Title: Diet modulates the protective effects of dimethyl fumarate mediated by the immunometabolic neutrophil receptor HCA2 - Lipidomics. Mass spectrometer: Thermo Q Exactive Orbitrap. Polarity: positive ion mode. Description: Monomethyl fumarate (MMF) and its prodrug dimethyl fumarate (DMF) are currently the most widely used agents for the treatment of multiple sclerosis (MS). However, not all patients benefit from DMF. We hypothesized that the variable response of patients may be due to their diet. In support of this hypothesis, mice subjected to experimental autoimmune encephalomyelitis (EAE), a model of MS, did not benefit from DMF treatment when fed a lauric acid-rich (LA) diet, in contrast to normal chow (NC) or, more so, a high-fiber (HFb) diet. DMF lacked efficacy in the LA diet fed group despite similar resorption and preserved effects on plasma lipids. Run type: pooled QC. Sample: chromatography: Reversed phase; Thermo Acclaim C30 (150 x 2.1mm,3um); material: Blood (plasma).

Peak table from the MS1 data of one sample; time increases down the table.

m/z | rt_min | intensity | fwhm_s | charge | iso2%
800.2497 | 12.50 | 2.8e5 | 13 | - | -
355.0689 | 12.50 | 2.3e5 | 10 | - | -
835.0979 | 12.50 | 2.3e5 | 13 | - | -
563.1640 | 12.50 | 2.1e5 | 10 | - | -
1612.2222 | 12.50 | 1.9e5 | 10 | - | -
828.5986 | 12.50 | 1.8e5 | 14 | 2 | -
848.1067 | 12.50 | 1.6e5 | 10 | - | -
870.6687 | 12.50 | 1.6e5 | 17 | - | -
346.0091 | 12.50 | 1.3e5 | 57 | - | -
338.3415 | 12.50 | 1.3e5 | 49 | - | -
600.5195 | 12.55 | 2.8e6 | 17 | 1 | 10
970.5730 | 12.55 | 1.2e6 | 19 | 1 | 19
1038.5600 | 12.55 | 8.9e5 | 14 | 1 | 20
919.5750 | 12.55 | 7.8e5 | 17 | 1 | 17
621.4489 | 12.55 | 5.4e5 | 17 | 1 | -
1187.9599 | 12.55 | 4.6e5 | 13 | 1 | -
1174.5369 | 12.55 | 4.0e5 | 16 | 1 | -
916.6011 | 12.55 | 3.4e5 | 19 | 1 | -
1624.2263 | 12.55 | 3.4e5 | 13 | 1 | -
628.5507 | 12.55 | 2.6e5 | 14 | - | -
439.3777 | 12.55 | 2.5e5 | 10 | - | -
359.0278 | 12.55 | 2.5e5 | 10 | - | -
1242.5212 | 12.55 | 2.2e5 | 12 | - | -
383.3147 | 12.55 | 2.2e5 | 12 | - | -
984.5898 | 12.55 | 2.1e5 | 22 | 1 | -
987.5618 | 12.55 | 2.0e5 | 19 | - | -
1052.5752 | 12.55 | 1.9e5 | 14 | - | -
918.5678 | 12.55 | 1.8e5 | 17 | - | -
997.5913 | 12.55 | 1.6e5 | 20 | - | -
775.5231 | 12.55 | 1.2e5 | 12 | - | -
766.6104 | 12.59 | 1.1e6 | 26 | 1 | 12
892.5562 | 12.59 | 4.9e5 | 19 | - | -
1106.5495 | 12.59 | 4.6e5 | 19 | 1 | 31
1120.5620 | 12.59 | 1.7e5 | 12 | - | -
1028.5320 | 12.59 | 1.6e5 | 12 | - | -
848.6519 | 12.63 | 1.4e6 | 21 | 1 | 15
1280.8301 | 12.63 | 1.6e5 | 24 | - | -
1478.8716 | 12.66 | 4.5e6 | 13 | 1 | 38
1473.9167 | 12.66 | 3.2e6 | 15 | 1 | 39
807.6353 | 12.66 | 2.7e6 | 15 | 1 | 13
862.6278 | 12.66 | 1.4e6 | 29 | 1 | -
761.9216 | 12.66 | 8.5e5 | 13 | 2 | -
875.6234 | 12.66 | 4.3e5 | 15 | 1 | -
1438.8764 | 12.66 | 2.9e5 | 16 | 1 | -
870.6354 | 12.66 | 2.4e5 | 18 | - | -
1167.7259 | 12.66 | 2.4e5 | 17 | 2 | -
884.6145 | 12.66 | 2.3e5 | 15 | - | -
1558.8082 | 12.66 | 1.6e5 | 20 | 1 | 83
1636.8285 | 12.66 | 1.5e5 | 7 | 1 | -
943.6094 | 12.66 | 1.2e5 | 12 | - | -
829.9101 | 12.66 | 1.2e5 | 8 | - | -
1500.8529 | 12.69 | 9.5e5 | 13 | 1 | 45
1568.8414 | 12.69 | 4.4e5 | 10 | 1 | 45
588.5328 | 12.69 | 3.6e5 | 7 | 1 | -
1585.8285 | 12.69 | 2.2e5 | 10 | - | -
1501.3561 | 12.69 | 2.2e5 | 7 | - | -
1490.3668 | 12.69 | 1.5e5 | 7 | 2 | -
615.4962 | 12.73 | 2.5e6 | 11 | 1 | 10
988.5436 | 12.73 | 2.2e5 | 9 | - | -
852.5701 | 12.75 | 1.9e6 | 14 | 1 | -
781.6212 | 12.75 | 1.5e6 | 14 | 1 | 13
1220.3438 | 12.75 | 5.4e5 | 9 | 1 | -
610.5410 | 12.75 | 4.9e5 | 14 | - | -
575.5036 | 12.75 | 4.2e5 | 11 | 1 | -
821.6213 | 12.75 | 3.9e5 | 11 | - | -
920.5536 | 12.75 | 3.6e5 | 9 | 1 | -
849.6099 | 12.75 | 3.0e5 | 13 | - | -
1156.7320 | 12.75 | 2.1e5 | 13 | - | -
794.6019 | 12.80 | 1.6e6 | 15 | 1 | -
1403.1055 | 12.80 | 6.4e5 | 13 | 1 | -
716.5962 | 12.80 | 4.5e5 | 18 | 1 | -
1156.2259 | 12.80 | 3.8e5 | 11 | 1 | -
797.5897 | 12.80 | 3.6e5 | 7 | 2 | -
641.5114 | 12.85 | 3.2e6 | 13 | 1 | -
754.5741 | 12.85 | 1.7e6 | 14 | 1 | -
636.5562 | 12.85 | 1.7e6 | 14 | 1 | 14
601.5176 | 12.85 | 1.3e6 | 14 | 1 | -
728.5593 | 12.85 | 1.1e6 | 13 | - | -
613.5563 | 12.85 | 5.5e5 | 11 | 1 | -
1031.5477 | 12.85 | 3.6e5 | 28 | - | -
639.5720 | 12.85 | 3.1e5 | 24 | - | -
938.5433 | 12.85 | 2.4e5 | 28 | - | -
826.5705 | 12.89 | 4.2e6 | 18 | 1 | 17
788.5561 | 12.89 | 4.1e6 | 16 | 1 | -
811.0988 | 12.89 | 3.6e6 | 16 | 1 | -
1429.1202 | 12.89 | 2.6e6 | 14 | 1 | 43
868.5559 | 12.89 | 2.1e6 | 26 | 1 | 36
788.5190 | 12.89 | 1.9e6 | 16 | 1 | -
1572.1889 | 12.89 | 1.6e6 | 14 | 1 | 67
850.6309 | 12.89 | 1.5e6 | 18 | 1 | 19
892.6009 | 12.89 | 1.4e6 | 26 | 1 | -
1624.2156 | 12.89 | 1.3e6 | 16 | 1 | 61
1550.2082 | 12.89 | 1.2e6 | 14 | 1 | 53
847.6637 | 12.89 | 1.1e6 | 26 | - | -
788.7360 | 12.89 | 9.9e5 | 18 | - | -
1641.1928 | 12.89 | 7.4e5 | 11 | - | -
810.5338 | 12.89 | 7.2e5 | 18 | - | -
1217.9092 | 12.89 | 6.9e5 | 16 | - | -
1191.3920 | 12.89 | 6.4e5 | 11 | 2 | -
936.5439 | 12.89 | 6.3e5 | 26 | - | -
788.4767 | 12.89 | 6.0e5 | 16 | - | -
1340.8805 | 12.89 | 6.0e5 | 16 | 2 | -
801.1119 | 12.89 | 5.9e5 | 14 | - | -
1246.8912 | 12.89 | 5.4e5 | 14 | 2 | -
844.5904 | 12.89 | 5.4e5 | 11 | 2 | -
913.0791 | 12.89 | 4.6e5 | 19 | - | -
1243.3778 | 12.89 | 4.5e5 | 11 | - | -
1028.5745 | 12.89 | 4.3e5 | 28 | - | -
770.5696 | 12.89 | 4.0e5 | 11 | - | -
1096.5649 | 12.89 | 4.0e5 | 28 | 1 | -
1268.3771 | 12.89 | 3.7e5 | 15 | - | -
1542.1819 | 12.89 | 3.7e5 | 11 | - | -
1314.8829 | 12.89 | 3.6e5 | 19 | - | -
619.5289 | 12.89 | 3.4e5 | 17 | - | -
947.0741 | 12.89 | 3.4e5 | 19 | - | -
1016.5661 | 12.89 | 3.3e5 | 26 | - | -
1126.7643 | 12.89 | 3.1e5 | 21 | - | -
1301.8731 | 12.89 | 3.0e5 | 16 | - | -
1133.6182 | 12.89 | 2.8e5 | 21 | - | -
1303.3700 | 12.89 | 2.5e5 | 16 | - | -
954.5765 | 12.89 | 2.0e5 | 26 | - | -
1666.1946 | 12.94 | 4.1e6 | 14 | 1 | 56
1621.2610 | 12.94 | 3.6e6 | 14 | 1 | 53
946.5730 | 12.94 | 3.4e6 | 26 | 1 | -
1598.7080 | 12.94 | 2.8e6 | 11 | 1 | -
1238.3971 | 12.94 | 2.6e6 | 14 | 2 | -
895.5756 | 12.94 | 2.5e6 | 26 | 1 | 16
799.6066 | 12.94 | 1.6e6 | 16 | 2 | -
1215.9303 | 12.94 | 1.6e6 | 14 | 2 | -
1632.7042 | 12.94 | 1.3e6 | 11 | 2 | -
1272.3892 | 12.94 | 1.3e6 | 11 | 2 | -
1193.4108 | 12.94 | 1.1e6 | 11 | 2 | -
751.5260 | 12.94 | 8.8e5 | 19 | 1 | 23
1306.3846 | 12.94 | 8.2e5 | 14 | 2 | -
1249.9247 | 12.94 | 7.9e5 | 11 | 2 | -
1683.1829 | 12.94 | 7.4e5 | 14 | - | -
1267.8751 | 12.94 | 7.1e5 | 14 | - | -
1734.1764 | 12.94 | 7.1e5 | 14 | 1 | 52
2386.8191 | 12.94 | 6.9e5 | 11 | 1 | -
822.1235 | 12.94 | 6.8e5 | 14 | - | -
1283.9147 | 12.94 | 6.3e5 | 11 | 2 | -
1233.8802 | 12.94 | 6.2e5 | 14 | 2 | -
1689.2454 | 12.94 | 6.1e5 | 11 | 1 | -
1588.7159 | 12.94 | 6.0e5 | 15 | - | -
1609.7311 | 12.94 | 5.8e5 | 9 | - | -
1611.7266 | 12.94 | 5.5e5 | 11 | - | -
990.7033 | 12.94 | 5.4e5 | 14 | - | -
1177.5812 | 12.94 | 4.6e5 | 24 | 1 | -
1218.4162 | 12.94 | 4.6e5 | 16 | - | -
1279.8969 | 12.94 | 4.5e5 | 14 | - | -
894.5612 | 12.94 | 4.4e5 | 23 | - | -
1245.9054 | 12.94 | 4.4e5 | 18 | 2 | -
872.5664 | 12.94 | 4.3e5 | 18 | 1 | -
1192.9007 | 12.94 | 3.5e5 | 11 | - | -
1156.6030 | 12.94 | 3.5e5 | 18 | - | -
1596.1896 | 12.94 | 3.4e5 | 20 | 1 | -
1374.3740 | 12.94 | 3.3e5 | 15 | 2 | -
1349.3771 | 12.94 | 3.2e5 | 11 | - | -
1008.5443 | 12.94 | 3.0e5 | 21 | 1 | -
1281.8906 | 12.94 | 2.9e5 | 11 | - | -
788.0297 | 12.94 | 2.7e5 | 18 | - | -
1084.5516 | 12.94 | 2.6e5 | 30 | - | -
922.6134 | 12.94 | 2.4e5 | 21 | - | -
964.5649 | 12.94 | 2.3e5 | 32 | - | -
780.5890 | 12.94 | 2.0e5 | 21 | - | -
826.6306 | 12.99 | 2.4e6 | 19 | 1 | 12
901.6371 | 12.99 | 1.8e6 | 21 | 1 | 14
1281.3850 | 12.99 | 5.4e5 | 15 | - | -
960.5910 | 12.99 | 5.3e5 | 26 | 1 | -
879.0850 | 12.99 | 4.3e5 | 16 | - | -
849.6210 | 12.99 | 3.9e5 | 16 | - | -
956.5291 | 12.99 | 3.8e5 | 15 | - | -
940.5547 | 12.99 | 3.5e5 | 26 | 1 | -
1318.4095 | 12.99 | 3.4e5 | 17 | - | -
1635.2759 | 12.99 | 3.3e5 | 15 | 1 | -
810.6984 | 12.99 | 3.0e5 | 16 | - | -
1024.5132 | 13.04 | 7.9e5 | 8 | - | -
1243.8758 | 13.04 | 6.8e5 | 14 | - | -
888.5398 | 13.04 | 4.3e5 | 19 | - | -
1038.5287 | 13.04 | 3.5e5 | 14 | - | -
948.5789 | 13.08 | 5.3e5 | 26 | - | -
963.5655 | 13.08 | 4.3e5 | 28 | - | -
742.6101 | 13.08 | 3.4e5 | 27 | 1 | -
846.6721 | 13.08 | 3.1e5 | 30 | - | -
1155.5993 | 13.08 | 2.9e5 | 21 | - | -
912.5758 | 13.08 | 2.6e5 | 21 | - | -
864.6478 | 13.10 | 1.8e6 | 19 | 1 | 17
1014.5614 | 13.10 | 1.6e6 | 28 | 1 | -
1082.5478 | 13.10 | 1.1e6 | 28 | 1 | -
1150.5345 | 13.10 | 6.3e5 | 28 | 1 | 16
969.6236 | 13.10 | 4.1e5 | 15 | - | -
937.5488 | 13.10 | 3.2e5 | 28 | - | -
902.5884 | 13.10 | 2.6e5 | 9 | - | -
833.5864 | 13.10 | 2.1e5 | 15 | - | -
891.6058 | 13.10 | 1.5e5 | 9 | - | -
1480.1371 | 13.10 | 1.4e5 | 7 | - | -
1004.5293 | 13.13 | 3.9e5 | 28 | 1 | -
1218.5209 | 13.13 | 3.2e5 | 25 | 1 | -
764.6410 | 13.13 | 3.0e5 | 11 | 1 | -
1029.5803 | 13.13 | 3.0e5 | 23 | - | -
886.6272 | 13.13 | 2.9e5 | 16 | 1 | -
1164.5512 | 13.13 | 2.7e5 | 14 | 1 | -
1072.5165 | 13.13 | 2.4e5 | 30 | - | -
1099.5374 | 13.13 | 2.2e5 | 11 | - | -
1593.2397 | 13.13 | 2.0e5 | 9 | - | -
734.6057 | 13.13 | 1.6e5 | 17 | - | -
1286.5122 | 13.13 | 1.6e5 | 11 | - | -
877.5754 | 13.13 | 1.5e5 | 7 | - | -
818.6032 | 13.13 | 1.3e5 | 9 | - | -
760.2222 | 13.13 | 1.3e5 | 20 | - | -
804.6314 | 13.16 | 8.8e5 | 11 | 1 | 16
691.5296 | 13.16 | 5.0e5 | 12 | 1 | -
1482.9054 | 13.16 | 2.9e5 | 14 | 1 | 97
1504.8874 | 13.16 | 2.3e5 | 9 | - | -
884.5756 | 13.16 | 2.2e5 | 14 | 1 | -
1499.9311 | 13.16 | 1.9e5 | 15 | 1 | 90
1140.5045 | 13.16 | 1.7e5 | 9 | 1 | -
1189.7896 | 13.16 | 1.6e5 | 9 | - | -
686.5739 | 13.16 | 1.6e5 | 9 | - | -
906.5617 | 13.16 | 1.6e5 | 14 | - | -
1167.5252 | 13.16 | 1.6e5 | 11 | - | -
602.5865 | 13.16 | 1.5e5 | 9 | - | -
1232.5387 | 13.16 | 1.4e5 | 11 | - | -
803.6618 | 13.16 | 1.3e5 | 11 | - | -
953.5344 | 13.16 | 1.1e5 | 12 | - | -
929.7327 | 13.19 | 2.3e5 | 9 | - | -
782.6533 | 13.19 | 2.2e5 | 11 | 1 | -
663.5707 | 13.19 | 1.6e5 | 15 | 1 | -
1167.8124 | 13.19 | 1.5e5 | 11 | - | -
774.5404 | 13.19 | 1.3e5 | 13 | - | -
862.5939 | 13.19 | 1.3e5 | 9 | - | -
775.6022 | 13.19 | 1.2e5 | 24 | - | -
589.5566 | 13.22 | 2.7e5 | 19 | 1 | -
730.5757 | 13.25 | 6.3e5 | 14 | 1 | -
774.6009 | 13.25 | 1.5e5 | 11 | - | -
772.5864 | 13.25 | 1.5e5 | 14 | 1 | -
735.5729 | 13.25 | 1.3e5 | 19 | - | -
755.6202 | 13.25 | 1.1e5 | 16 | - | -
698.2555 | 13.28 | 3.7e6 | 11 | 1 | 52
1398.1504 | 13.28 | 8.3e5 | 11 | 1 | 46
778.5767 | 13.28 | 5.0e5 | 14 | 1 | 14
738.6238 | 13.28 | 4.4e5 | 11 | 1 | -
756.6364 | 13.28 | 2.6e5 | 14 | 1 | -
576.5710 | 13.28 | 1.6e5 | 9 | - | -
800.5571 | 13.28 | 1.3e5 | 15 | - | -
807.6353 | 13.31 | 2.2e6 | 14 | 1 | 15
822.6360 | 13.31 | 1.7e6 | 19 | 1 | -
904.6017 | 13.31 | 1.2e6 | 21 | 1 | 16
860.6141 | 13.31 | 1.1e6 | 15 | 1 | -
778.6184 | 13.31 | 1.1e6 | 9 | 1 | 25
678.5278 | 13.31 | 7.8e5 | 12 | 1 | 9
875.6239 | 13.31 | 3.8e5 | 16 | 1 | -
972.5908 | 13.31 | 3.8e5 | 17 | 1 | 24
1424.1648 | 13.31 | 3.0e5 | 12 | 1 | 45
1214.0653 | 13.31 | 2.6e5 | 10 | 1 | -
844.6201 | 13.31 | 2.5e5 | 17 | 1 | -
1040.5791 | 13.31 | 2.5e5 | 14 | 1 | -
928.6029 | 13.31 | 2.5e5 | 21 | 1 | 25
921.5925 | 13.31 | 2.5e5 | 39 | 1 | -
610.4990 | 13.31 | 2.1e5 | 10 | 1 | -
752.5572 | 13.31 | 1.8e5 | 13 | 1 | -
1108.5662 | 13.31 | 1.6e5 | 17 | 1 | -
1011.5991 | 13.31 | 1.5e5 | 12 | 1 | -
695.5174 | 13.31 | 1.5e5 | 12 | - | -
1165.0311 | 13.31 | 1.4e5 | 7 | - | -
668.4990 | 13.31 | 1.3e5 | 8 | - | -
991.7053 | 13.31 | 1.3e5 | 13 | - | -
577.4802 | 13.31 | 1.3e5 | 9 | - | -
609.5343 | 13.34 | 3.5e6 | 12 | - | -
626.5139 | 13.34 | 2.2e6 | 12 | 1 | 11
1197.0859 | 13.34 | 1.9e6 | 10 | - | -
798.6380 | 13.34 | 9.5e5 | 22 | 1 | -
346.3330 | 13.34 | 8.5e5 | 12 | 1 | -
299.2578 | 13.34 | 6.4e5 | 12 | 1 | -
569.5412 | 13.34 | 5.4e5 | 12 | - | -
604.5787 | 13.34 | 3.8e5 | 12 | - | -
746.5167 | 13.34 | 2.6e5 | 12 | 1 | -
588.5577 | 13.34 | 2.4e5 | 14 | - | -
882.4908 | 13.34 | 1.8e5 | 10 | 1 | -
943.6116 | 13.34 | 1.6e5 | 17 | 1 | -
634.6184 | 13.34 | 1.4e5 | 12 | - | -
608.5282 | 13.34 | 1.4e5 | 11 | - | -
807.5756 | 13.34 | 1.4e5 | 60 | - | -
814.5052 | 13.34 | 1.2e5 | 14 | - | -
1196.0794 | 13.34 | 1.1e5 | 10 | - | -
746.5705 | 13.37 | 6.2e5 | 13 | 1 | 11
605.5524 | 13.37 | 2.3e5 | 11 | 1 | -
633.6160 | 13.37 | 2.1e5 | 12 | - | -
768.5527 | 13.37 | 1.6e5 | 11 | 1 | -
625.5073 | 13.37 | 1.4e5 | 10 | - | -
667.5282 | 13.41 | 2.4e5 | 24 | 1 | -
890.6653 | 13.41 | 1.9e5 | 19 | 1 | -
837.6829 | 13.41 | 1.4e5 | 18 | - | -
641.5881 | 13.45 | 3.8e5 | 14 | 1 | 11
1470.9076 | 13.45 | 2.0e5 | 11 | 1 | 63
857.6397 | 13.45 | 1.3e5 | 14 | 1 | -
862.5938 | 13.45 | 1.2e5 | 12 | - | -
1492.8891 | 13.45 | 1.2e5 | 13 | - | -
824.6529 | 13.47 | 1.1e6 | 26 | 1 | 13
830.6496 | 13.49 | 1.4e6 | 13 | 1 | 16
790.6563 | 13.49 | 2.9e5 | 9 | 1 | 19
628.6044 | 13.49 | 1.8e5 | 11 | 1 | -
1141.0141 | 13.49 | 1.3e5 | 8 | 1 | -
808.6700 | 13.52 | 2.9e5 | 11 | 1 | -
818.2265 | 13.52 | 2.1e5 | 11 | 1 | 85
696.5583 | 13.52 | 1.1e5 | 9 | 1 | -
548.5055 | 13.55 | 4.4e5 | 11 | 1 | -
475.4158 | 13.55 | 1.4e5 | 11 | 1 | -
553.4608 | 13.58 | 5.0e5 | 11 | 1 | 9
569.4349 | 13.58 | 3.5e5 | 11 | 1 | -
777.6225 | 13.58 | 1.2e5 | 27 | - | -
765.5627 | 13.60 | 1.3e6 | 11 | 1 | 16
872.6549 | 13.60 | 3.2e5 | 18 | 1 | -
850.6703 | 13.63 | 3.1e5 | 20 | - | -
886.5957 | 13.66 | 2.6e5 | 14 | 1 | 20
864.6134 | 13.66 | 2.0e5 | 15 | 1 | -
565.5683 | 13.68 | 1.8e6 | 10 | 1 | 8
587.5501 | 13.68 | 1.3e6 | 13 | 1 | -
665.5888 | 13.68 | 5.0e5 | 15 | 1 | -
881.6404 | 13.68 | 2.3e5 | 16 | 1 | 19
908.5781 | 13.68 | 1.9e5 | 14 | 1 | 17
810.6382 | 13.68 | 1.5e5 | 20 | - | -
852.6462 | 13.68 | 1.4e5 | 17 | 1 | -
310.3110 | 13.68 | 1.3e5 | 10 | - | -
814.7141 | 13.68 | 1.2e5 | 24 | - | -
882.5619 | 13.76 | 2.6e5 | 15 | 1 | -
831.6964 | 13.79 | 5.3e5 | 15 | 1 | 15
826.6322 | 13.79 | 4.7e5 | 20 | 1 | -
860.5796 | 13.79 | 3.0e5 | 15 | 1 | -
855.6246 | 13.79 | 3.0e5 | 14 | 1 | -
639.5728 | 13.79 | 2.0e5 | 14 | 1 | -
805.6390 | 13.79 | 1.7e5 | 12 | 1 | -
853.6833 | 13.79 | 1.3e5 | 14 | 1 | -
846.6391 | 13.82 | 1.2e6 | 21 | 1 | -
868.6216 | 13.82 | 1.9e5 | 17 | 1 | -
1470.9093 | 13.85 | 3.4e6 | 12 | 1 | 36
1492.8905 | 13.85 | 2.1e6 | 12 | 1 | 38
821.6525 | 13.85 | 1.6e6 | 15 | 1 | 12
1487.9360 | 13.85 | 1.5e6 | 12 | 1 | 36
1514.8716 | 13.85 | 5.8e5 | 12 | 1 | 38
768.9312 | 13.85 | 4.7e5 | 12 | 2 | -
889.6414 | 13.85 | 3.5e5 | 16 | 1 | 11
1582.8610 | 13.85 | 2.7e5 | 13 | 1 | 45
1599.8499 | 13.85 | 1.2e5 | 10 | 1 | 53
866.6694 | 13.88 | 7.2e5 | 13 | 1 | -
682.6364 | 13.88 | 2.7e5 | 12 | 1 | 10
957.6291 | 13.88 | 1.4e5 | 18 | 1 | -
835.6677 | 13.88 | 1.1e5 | 26 | 1 | -
844.6896 | 13.91 | 2.5e5 | 12 | 1 | -
591.5729 | 13.98 | 2.2e5 | 16 | 1 | 11
667.5296 | 14.01 | 7.5e5 | 11 | 1 | 12
776.6193 | 14.01 | 5.0e5 | 22 | 1 | 13
780.5937 | 14.01 | 3.0e5 | 12 | 1 | -
805.6821 | 14.01 | 2.4e5 | 16 | 1 | 12
693.5453 | 14.01 | 2.2e5 | 11 | 1 | 13
533.4580 | 14.01 | 2.0e5 | 12 | 1 | -
662.5743 | 14.01 | 1.8e5 | 11 | 1 | -
829.6840 | 14.03 | 1.7e5 | 16 | 1 | -
874.6703 | 14.06 | 3.3e5 | 24 | 1 | -
656.6208 | 14.09 | 1.5e5 | 11 | 1 | -
773.6549 | 14.14 | 1.6e6 | 24 | 1 | 13
795.6371 | 14.14 | 3.4e5 | 28 | 1 | 12
826.6610 | 14.14 | 1.5e5 | 16 | - | -
506.5303 | 14.17 | 2.2e5 | 11 | 1 | -
809.6769 | 14.20 | 2.1e5 | 25 | 1 | -
799.6389 | 14.20 | 1.3e5 | 17 | - | -
840.6474 | 14.22 | 2.2e6 | 22 | 1 | 17
804.5906 | 14.22 | 6.7e5 | 16 | 1 | 14
1294.3647 | 14.22 | 4.7e5 | 10 | 1 | -
864.6484 | 14.22 | 4.1e5 | 18 | 1 | -
825.6870 | 14.22 | 1.8e5 | 19 | 1 | -
848.5563 | 14.22 | 1.4e5 | 13 | 1 | -
824.6145 | 14.25 | 6.5e5 | 20 | 1 | -
884.5746 | 14.25 | 4.4e5 | 13 | 1 | -
862.5916 | 14.25 | 4.2e5 | 15 | 1 | -
857.6366 | 14.25 | 3.4e5 | 15 | 1 | 20
892.6010 | 14.25 | 3.0e5 | 23 | 1 | -
862.6302 | 14.25 | 2.9e5 | 16 | 1 | -
1020.5490 | 14.25 | 1.3e5 | 13 | 1 | -
930.6181 | 14.25 | 1.2e5 | 16 | 1 | -
641.5861 | 14.27 | 1.1e6 | 17 | 1 | -
818.6453 | 14.27 | 5.8e5 | 15 | 1 | 15
817.2128 | 14.27 | 3.0e5 | 11 | 1 | 38
815.2147 | 14.27 | 2.9e5 | 10 | - | -
870.6337 | 14.27 | 2.6e5 | 19 | 1 | -
833.3241 | 14.27 | 2.5e5 | 8 | 1 | -
816.2146 | 14.27 | 2.5e5 | 10 | - | -
799.1829 | 14.27 | 2.3e5 | 11 | 1 | 55
833.1756 | 14.27 | 2.0e5 | 8 | - | -
888.6442 | 14.27 | 1.6e5 | 15 | - | -
577.1258 | 14.27 | 1.5e5 | 11 | 1 | -
685.4368 | 14.27 | 1.3e5 | 72 | 1 | -
840.6097 | 14.31 | 3.6e5 | 17 | 1 | 24
952.5624 | 14.31 | 1.7e5 | 13 | 1 | -
778.6545 | 14.31 | 1.4e5 | 10 | - | -
355.0692 | 14.31 | 1.4e5 | 10 | - | -
393.2977 | 14.31 | 1.3e5 | 77 | - | -
413.2661 | 14.31 | 1.1e5 | 328 | - | -
866.6622 | 14.33 | 1.3e6 | 19 | 1 | 20
874.2641 | 14.33 | 5.9e5 | 10 | - | -
